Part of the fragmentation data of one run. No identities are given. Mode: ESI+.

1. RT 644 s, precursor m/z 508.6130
162.8946:28
171.0046:24
214.0841:32
226.9464:28
252.8690:29
254.2793:30
256.2985:28
269.3127:27
270.3214:42
285.3255:26
306.8849:44
308.8986:29
313.1843:25
327.1825:27
353.7948:26
356.3487:24
371.1590:23
374.8864:27
417.2406:37
431.4047:38
441.2917:100
453.7946:28
474.6763:26
489.8020:29
505.2752:33
505.4379:26
506.3324:36
507.0275:26

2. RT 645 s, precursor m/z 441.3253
108.0413:21
158.9637:18
216.9209:19
224.9760:17
226.9507:14
227.9531:17
234.8982:18
270.3098:18
271.3414:18
286.8976:16
301.0129:23
306.8958:17
306.9464:17
315.1649:13
355.2638:21
371.1618:20
371.2050:32
377.3423:18
399.2429:16
403.4333:17
406.2163:16
438.2432:15
438.4995:100
438.7604:23
439.5048:71
439.7740:17

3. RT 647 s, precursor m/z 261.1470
188.9929:100
214.0899:80
259.1117:93
259.1966:98
259.2848:78

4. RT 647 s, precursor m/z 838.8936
44.9916:12
158.9662:10
226.9499:100
228.9488:9
300.9612:9
326.8802:10
328.2451:12
362.9280:39
363.9385:12
409.1578:11
430.9231:21
440.6760:9
484.0403:10
498.9057:13
566.8855:14
582.7291:11
583.2418:16
609.8109:9
633.3289:10
634.8710:14
659.7586:11
702.8574:36
707.5474:11
770.8536:15
771.4903:14
772.4906:11
773.5180:14
836.6102:10

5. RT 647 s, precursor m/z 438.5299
85.0356:66
152.8189:64
158.9662:86
178.9946:88
227.9621:100
304.1390:62
305.1742:66
322.9842:98
332.1801:64
350.7393:68
371.1596:95
423.3404:96
434.8339:84
436.2087:93

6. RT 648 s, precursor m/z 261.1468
212.9558:57
216.0367:75
246.9543:52
259.0685:68
259.1133:55
259.2863:100

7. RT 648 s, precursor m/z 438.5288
186.2234:94
226.9476:100
232.9016:81
236.9035:87
242.2843:91
288.9205:96
301.9737:77
330.2280:77
352.7961:87
371.1655:51
372.1529:79
390.8492:83
395.0943:79
399.1930:96
403.8252:91
436.2171:85
436.4000:77
436.5039:94

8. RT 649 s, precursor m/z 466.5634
127.1513:33
129.9856:30
149.1166:28
178.1168:29
215.0518:37
215.0868:44
226.9518:48
242.2846:46
243.2866:35
262.7361:34
263.0007:28
265.9661:30
275.1606:33
294.9525:36
302.9182:35
321.1873:29
338.3126:37
383.1640:30
397.9631:29
412.9908:32
413.3630:30
423.3318:35
428.3464:33
448.3332:31
463.2789:75
463.7835:100

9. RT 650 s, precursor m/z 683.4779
106.9496:31
217.0908:31
221.7753:41
226.9486:100
263.1266:32
270.9807:31
288.9235:26
293.1404:35
295.2636:32
307.2321:32
343.0697:30
362.9154:30
364.2589:42
379.9367:28
404.9254:29
414.7804:29
448.3542:30
520.5831:26
556.2524:32
556.8439:33
597.3235:29
613.3355:29
617.3184:28
646.8779:28
680.4473:33
681.3735:31
681.4151:37
681.6003:37

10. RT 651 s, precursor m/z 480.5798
97.1043:22
140.9539:23
147.0025:19
228.2663:21
230.2392:28
234.8161:20
235.7987:17
243.2864:17
254.1395:26
256.2983:34
257.2742:19
260.2227:18
270.3218:20
280.8888:17
311.2050:23
359.7641:19
395.0108:19
395.1374:18
423.2090:17
435.4397:21
441.2951:100
442.2955:30
443.2979:20
443.3870:28
464.7469:17
477.2965:18
478.1120:20
478.5430:21

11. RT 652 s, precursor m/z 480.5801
93.0679:12
188.0037:10
207.0950:7
222.1194:10
228.2264:8
228.2656:10
256.2634:11
256.2968:8
269.3126:8
277.2480:8
284.2993:15
322.8589:10
331.0674:10
343.2211:9
393.2173:10
411.7261:9
413.2702:10
415.0523:8
436.4663:9
441.2972:100
441.9092:9
442.2969:42
450.2444:9
464.4297:8
464.5240:8
466.9292:8
477.2206:8
478.7462:8

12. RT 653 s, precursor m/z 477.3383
98.0578:33
133.9845:37
135.0024:37
155.9643:34
188.9764:33
226.9455:53
240.9024:37
242.2758:37
243.2894:32
253.8827:52
256.2930:28
260.8846:37
270.9743:38
289.0929:33
337.1461:37
338.9318:43
429.4637:35
439.1439:33
441.2568:32
441.2902:44
474.2911:36
474.4687:59
475.3241:100
475.3876:63
475.4695:46
475.8062:41

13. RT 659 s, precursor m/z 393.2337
90.9791:20
158.9637:100
165.0834:20
178.9861:23
226.9482:15
229.0023:20
254.8756:19
258.9267:19
265.1379:29
317.2823:30
331.1643:23
349.2676:19
352.8026:20
362.1758:21
390.1912:19
390.2463:28
391.1353:21
391.1668:23
391.1954:21
391.3124:28

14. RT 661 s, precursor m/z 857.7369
125.1331:10
158.9623:12
219.2076:10
226.9470:36
243.9456:9
289.0356:10
318.8665:15
370.1822:10
385.1607:9
418.9705:9
438.5018:14
441.2934:17
473.3031:9
479.3867:17
489.2897:10
499.3292:12
501.3455:10
502.3598:14
517.3648:9
548.4700:13
572.4559:10
601.4395:9
650.8992:9
665.3992:10
697.4884:10
755.5787:100
756.5769:56
757.5840:15

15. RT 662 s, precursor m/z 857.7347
205.2041:10
209.1026:9
213.2005:10
226.9496:21
227.9650:8
274.8748:10
338.3580:9
362.9276:12
404.9231:10
407.3175:14
419.3669:11
430.9184:11
438.4988:10
475.2983:9
501.3499:14
502.2991:9
517.3558:11
550.4978:9
559.3194:9
585.4486:8
622.5339:9
683.4855:11
736.3176:9
755.5745:100
756.5793:50
757.5933:62
758.5991:10
853.5532:12

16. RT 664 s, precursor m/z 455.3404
126.9050:41
128.1096:34
129.0574:36
130.1245:33
144.1408:33
172.0972:32
173.1720:40
184.8876:31
200.2001:40
228.2302:46
229.2343:41
232.1283:33
252.8760:34
258.2752:29
281.1795:31
320.8580:87
371.1568:31
385.1736:46
413.2582:38
452.2496:32
452.2885:35
452.4807:100
452.9610:31
453.2067:33
453.2840:34
453.3308:31
453.4845:63
453.7961:33

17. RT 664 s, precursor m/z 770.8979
147.1140:11
158.9631:28
159.9632:6
201.9526:7
216.9156:6
226.9496:100
241.1039:7
270.3170:9
292.9063:6
324.1915:8
337.1136:7
362.9293:10
363.9297:6
394.8698:6
430.9121:32
430.9840:6
431.9224:7
445.4066:8
473.8194:6
498.9031:23
501.4247:7
566.8867:24
586.5369:7
596.0755:7
634.8623:11
664.4152:8
753.0278:7
768.4139:9

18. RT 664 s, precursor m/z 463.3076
120.9851:37
134.8987:39
158.9685:52
163.0373:47
184.8873:36
218.0779:30
219.1785:44
226.2770:33
226.9480:100
243.2781:38
253.9817:36
278.9248:31
284.8356:30
324.9121:33
347.2342:35
393.2086:56
396.2274:30
403.2465:33
423.1859:34
428.2243:33
444.3068:44
460.3227:32
460.4251:38
460.8138:33
461.1984:33
461.2625:31
461.4592:39
463.3038:99

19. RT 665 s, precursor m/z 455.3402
114.0858:13
130.1269:16
147.0949:15
184.8945:21
189.1198:14
250.8895:15
252.8921:20
258.2755:14
311.0757:14
320.8657:18
329.1702:17
334.2594:13
361.0314:15
371.1621:21
386.9806:14
390.1779:14
410.3598:14
411.0535:23
412.3094:13
413.2632:22
422.0775:14
429.2715:13
452.4818:83
453.2036:25
453.2557:23
453.3512:23
453.4816:100
453.7922:13

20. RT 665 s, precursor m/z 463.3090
72.9851:39
149.0322:41
158.9609:100
179.0085:39
185.0146:40
196.9806:36
197.8950:36
226.9485:37
227.2003:35
228.8984:35
275.1685:35
317.9192:33
324.9268:42
326.9029:43
327.1477:44
339.3472:42
393.2057:36
405.2831:34
437.9702:44
447.1981:36
447.9939:34
461.3112:42
461.4425:36

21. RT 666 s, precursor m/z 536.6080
135.1164:27
159.0548:31
201.0010:31
226.9562:33
232.0894:30
252.9937:35
265.9608:66
266.9610:26
282.3293:40
284.2931:100
291.2301:34
312.3340:27
313.9788:26
318.8003:27
333.9469:38
352.8015:27
367.9432:31
398.2274:29
400.8135:26
408.7774:30
409.2000:26
437.5169:27
455.3044:58
467.2585:27
471.7878:35
499.2668:28
522.6132:29
533.3273:30

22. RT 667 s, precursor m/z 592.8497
100.1146:37
179.1871:41
184.8904:57
226.9518:35
252.8769:86
259.0472:46
281.9085:41
292.1921:51
320.8660:54
337.0930:32
378.7217:41
417.9422:40
455.3077:78
456.8360:100
457.3140:59
459.8413:32
459.9010:35
521.5536:36
524.8328:37
525.2753:84
530.4498:42
550.3242:32
550.5935:56
583.3613:36
589.4011:32
590.3087:32
590.4125:45
590.4702:60

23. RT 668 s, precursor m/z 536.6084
118.0157:41
122.0977:45
129.9908:34
169.0564:33
184.8903:34
209.9670:41
239.2321:40
252.8732:35
253.2658:32
256.2592:33
265.9639:91
270.3073:35
284.2916:32
289.0637:34
336.8005:33
424.9161:40
430.9186:33
438.5090:56
439.1417:35
439.4837:45
451.8061:40
471.7889:35
504.3176:41
505.3103:38
533.3801:47
534.2975:36
534.4957:51
534.5596:100

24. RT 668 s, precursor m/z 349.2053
143.0797:77
234.8687:68
235.1464:98
318.1643:87
347.1801:85
347.2311:74
347.2556:100

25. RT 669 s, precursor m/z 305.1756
203.1455:37
219.0965:36
220.0077:32
270.8872:35
303.0966:37
303.1401:100

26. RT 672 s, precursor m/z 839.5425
158.9629:19
215.0588:11
216.9865:12
224.9294:13
226.9515:100
252.8829:11
301.2112:21
330.2439:12
346.7864:13
362.9255:31
420.3176:14
430.9135:31
447.2996:13
463.3346:11
498.9076:20
503.2547:21
546.4652:11
566.8849:15
566.9996:15
583.2509:37
584.2517:27
634.8768:26
641.5927:11
702.8705:61
770.8596:21
771.4987:12
775.4269:13
837.5428:12

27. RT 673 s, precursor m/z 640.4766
158.9770:49
217.1243:34
218.0696:41
226.9456:47
243.9434:45
244.0864:49
268.8602:38
283.2655:100
283.3033:33
309.0015:36
320.8682:36
336.9285:41
341.3633:35
364.9296:46
369.1926:33
371.1570:34
468.2312:44
472.8938:38
504.9527:41
528.3524:43
530.5322:34
553.2975:39
569.3051:63
570.3328:40
590.0620:42
601.0726:41
611.9240:47
637.3113:38

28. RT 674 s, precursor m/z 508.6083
158.9615:35
183.1027:30
210.1108:40
226.9690:31
228.2271:30
238.2476:40
247.1049:32
256.2635:100
256.2991:37
257.2598:29
284.2992:41
284.3330:44
285.2998:43
287.1411:37
303.1339:37
314.2460:43
326.3485:51
340.3483:34
349.1801:33
371.2020:36
399.3949:31
435.2375:30
436.8832:32
441.2536:45
441.2989:48
492.5598:34
505.3219:65
506.5275:97

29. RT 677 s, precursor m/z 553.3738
127.0331:5
254.2793:5
276.1569:7
278.2876:6
282.3228:10
384.1518:5
412.2978:6
430.8982:5
441.2163:10
455.3103:11
466.2653:5
468.1754:6
489.3773:5
492.5419:11
497.2783:100
498.2840:45
499.2855:10
504.2530:6
508.5411:68
508.7344:7
509.5479:30
550.6238:15
551.3555:34
551.5013:8
551.6320:11
551.7245:7
551.8368:15
553.3820:13

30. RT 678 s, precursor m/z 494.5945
151.0386:11
158.9639:31
185.1312:12
225.9568:10
226.9483:100
242.2850:19
246.1334:12
284.8596:11
294.9372:12
301.2180:10
318.7876:10
362.9269:18
374.9277:11
417.7792:11
426.8794:11
429.1728:12
447.7794:11
449.3812:13
452.8304:11
454.0085:11
455.3101:31
455.3666:10
456.3167:24
457.3312:11
465.7795:12
491.3823:12
492.3084:18
492.5523:43

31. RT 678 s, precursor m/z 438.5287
79.1104:66
179.1791:55
185.8848:44
186.8901:54
190.9825:50
199.0924:55
201.8936:46
214.0617:62
214.2488:43
232.8965:46
234.8931:43
258.0198:44
270.3142:55
288.9757:43
305.9165:51
309.9117:48
315.1046:46
322.8568:57
371.1582:100
371.3025:55
405.3521:42
432.3286:45
436.2233:36

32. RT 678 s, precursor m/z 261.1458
152.0701:57
188.0673:57
203.1738:82
258.0422:74
259.0118:64
259.0855:100
259.1203:85
259.1513:61

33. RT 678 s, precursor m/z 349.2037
311.0128:39
347.1694:43
347.2160:41
347.2570:100

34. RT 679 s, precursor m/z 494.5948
130.1610:19
132.1004:15
158.9607:27
181.0755:13
213.1861:19
226.9495:100
242.2802:30
256.2581:18
270.3089:15
275.8591:15
294.9422:20
318.7929:15
337.8605:17
378.8282:15
409.4533:15
424.7683:19
425.1457:15
429.2592:15
451.4887:14
452.4577:14
463.2615:14
469.8299:14
470.3477:16
471.7899:23
477.2269:14
489.8084:14
492.2485:14
492.5493:34

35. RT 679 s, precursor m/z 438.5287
107.0078:48
111.1082:55
179.0938:49
186.8873:99
208.0249:53
214.2521:58
215.2601:74
231.1018:86
238.0883:58
240.9250:60
243.2909:58
263.0988:49
270.3141:73
284.3056:52
295.1317:90
304.8139:52
314.3842:49
322.8567:49
324.1525:55
326.8815:49
338.1093:84
344.2188:52
370.3366:53
371.1563:100
373.1801:59
374.0956:73
385.2678:56
426.1640:60

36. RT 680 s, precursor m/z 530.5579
158.9627:36
177.1044:14
226.9489:100
226.9967:17
235.1280:16
271.1557:14
305.1545:19
306.1671:21
331.1847:16
334.8091:15
361.0845:13
362.9286:29
383.1768:24
385.3577:15
402.9274:14
405.1676:17
430.8937:14
445.4114:15
462.8846:20
476.5272:15
491.3159:16
498.9018:16
514.4463:13
514.4824:14
527.2775:29
527.3095:13
528.5669:18

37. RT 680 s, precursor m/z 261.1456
148.0814:46
165.1382:57
183.1192:40
188.9799:100
193.0895:39
219.0404:42
226.0768:44
238.9797:57
259.0694:53
259.1143:53
259.2905:44

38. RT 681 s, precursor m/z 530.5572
90.9720:15
103.0510:12
117.0941:14
120.9830:16
129.9929:14
187.9825:17
226.9498:100
227.9507:11
228.9525:11
243.9461:16
268.2987:21
294.9317:13
345.2235:15
363.1552:14
364.9291:13
417.3720:13
429.2836:11
434.8850:13
447.9094:12
449.0010:13
455.2830:15
463.2396:11
469.8048:14
495.2805:16
496.3042:16
496.3352:15
498.0570:15
527.3071:12

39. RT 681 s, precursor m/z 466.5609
155.0763:29
155.1061:29
158.9642:51
219.1374:25
226.9537:26
227.9538:29
232.2103:24
239.1610:31
254.2706:25
265.9596:23
268.3117:27
324.3672:25
329.1159:25
334.1973:32
394.1821:32
463.2731:100
463.7604:37
464.2975:29
464.5048:36

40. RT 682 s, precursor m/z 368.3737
184.8879:17
185.1094:11
196.0627:10
200.9500:12
225.8374:11
241.1752:11
254.9090:11
269.2190:11
282.3157:100
283.2661:11
283.3152:35
293.1451:10
299.3210:11
301.1839:12
303.1864:11
305.3422:12
308.3296:31
308.8438:11
309.3581:11
312.1578:12
312.3229:11
324.3243:12
325.6591:13
326.3409:54
327.3438:31
328.8057:11
366.1379:20
366.2101:17

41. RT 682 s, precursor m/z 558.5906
158.9658:94
216.9221:47
226.9512:77
242.2427:51
303.2267:63
330.8442:51
352.8897:47
358.3364:56
362.9201:54
383.1572:53
393.1991:57
417.1202:57
420.8889:34
431.3274:53
483.5824:77
489.3239:71
491.1570:53
509.5363:67
509.6659:36
510.5409:100
511.5522:53
515.3448:56
517.5514:57
524.3475:90
539.4019:53
555.3062:63
555.4036:56
557.0860:60

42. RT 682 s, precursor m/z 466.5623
221.9779:33
224.1716:31
226.9497:46
265.9532:38
268.3054:46
297.0734:34
352.8011:33
463.2716:87
463.3094:31
463.7708:76
464.1671:55
464.2985:40
464.5048:100
464.7961:33

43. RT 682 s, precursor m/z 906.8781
158.9633:25
215.7538:10
226.9521:100
297.2861:10
362.9276:19
368.3544:16
377.0499:10
430.9143:35
431.9242:12
479.8695:11
519.8954:12
520.2460:14
537.2409:11
561.4773:12
566.9373:10
576.2681:11
583.2501:11
661.2875:14
734.7902:18
768.7297:11
770.8488:24
797.8087:11
838.8445:12
839.4865:73
840.4857:28
841.4995:26
903.5632:35
904.5738:22

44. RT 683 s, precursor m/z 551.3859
187.0778:7
202.9042:6
251.0566:5
254.2850:10
254.3215:7
256.2598:5
257.2626:9
270.2649:5
278.2872:5
282.3090:6
283.3164:6
344.9280:5
455.2092:5
476.3272:6
481.2622:13
481.3005:6
482.2485:6
482.3053:5
487.3140:5
508.5435:100
509.3849:6
509.5484:40
509.6184:7
510.5487:5
534.5733:5
547.8519:6
548.4856:5
548.6208:6

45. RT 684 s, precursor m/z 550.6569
147.9985:8
163.1158:7
226.2556:8
226.9552:7
229.1025:9
268.3148:6
270.3141:9
294.3107:8
325.2308:7
331.1614:7
356.2812:7
402.1833:8
455.2035:7
462.9558:7
469.2504:8
481.2541:14
483.2570:8
492.5555:16
497.2832:6
506.5349:8
508.5416:100
508.6603:8
509.3653:6
509.5469:37
509.6169:7
513.4519:6
547.3454:7
548.8357:8

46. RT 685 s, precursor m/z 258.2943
186.1232:85
198.9909:67
204.1162:82
215.0786:100
254.7433:87

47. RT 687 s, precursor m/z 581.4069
122.0936:7
125.1294:9
226.9530:18
243.9251:10
256.2715:10
282.3097:8
283.3100:8
294.9478:7
311.3048:7
317.2178:9
362.9200:13
371.1617:11
377.0123:9
494.5560:9
506.5468:12
520.5842:8
536.3197:9
536.5767:100
536.6474:9
536.6797:7
537.5743:45
538.5858:12
539.6000:8
544.5277:9
551.3262:8
578.6442:9
578.8822:9
579.3427:11

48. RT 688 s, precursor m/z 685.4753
198.0996:10
226.9553:16
244.0925:8
252.8764:9
257.1082:9
291.1926:8
355.0815:9
371.1607:9
411.8653:8
412.9940:8
418.9313:8
503.8842:8
513.2104:9
549.2880:8
551.2955:8
618.4396:9
618.5237:9
619.3903:9
619.5685:11
621.4252:16
650.4295:8
655.4183:9
665.4017:9
682.4114:8
682.6321:11
683.4321:100
683.5590:8
683.7050:8

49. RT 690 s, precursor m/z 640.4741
108.0833:64
181.1187:77
226.9459:94
249.0995:58
262.1542:78
265.9737:59
283.3204:64
296.3336:59
311.2941:100
319.8925:77
340.2798:52
350.3762:55
363.9309:59
371.1701:58
393.2197:70
462.1322:68
499.3829:70
530.5190:61
538.5945:58
556.8383:55
560.5405:57
569.3190:55
573.3778:54
618.4059:64
637.3558:57
638.5139:72
638.6297:64
638.7483:78

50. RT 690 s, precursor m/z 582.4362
150.0742:9
176.0205:8
226.9549:12
254.2826:17
282.2762:8
283.2835:11
375.8961:10
378.9026:9
379.9163:9
384.2809:10
390.8435:8
395.1756:9
439.2634:10
447.9059:10
492.5432:9
515.7427:9
519.4746:8
536.5760:100
537.5778:29
538.5745:18
539.6759:9
540.8925:8
548.3438:10
555.3505:8
561.6106:9
578.8522:9
579.6642:8
580.6412:26

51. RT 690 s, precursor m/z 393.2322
120.0398:47
150.8681:54
158.9641:77
165.1236:48
202.0019:42
226.9513:86
258.0849:42
271.1110:46
294.9347:49
305.1768:40
322.9802:42
325.0504:40
350.8168:41
352.8140:55
377.7361:56
390.2522:62
390.8563:57
391.0216:41
391.0964:52
391.1651:34
391.2065:100
391.3147:37

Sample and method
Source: Cyanobacteria
Mass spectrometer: maXis
Preparation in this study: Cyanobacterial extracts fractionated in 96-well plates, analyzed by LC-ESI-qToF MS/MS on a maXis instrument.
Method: LC-ESI-qToF MS/MS, maXis
Data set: Cyanobacteria
MassIVE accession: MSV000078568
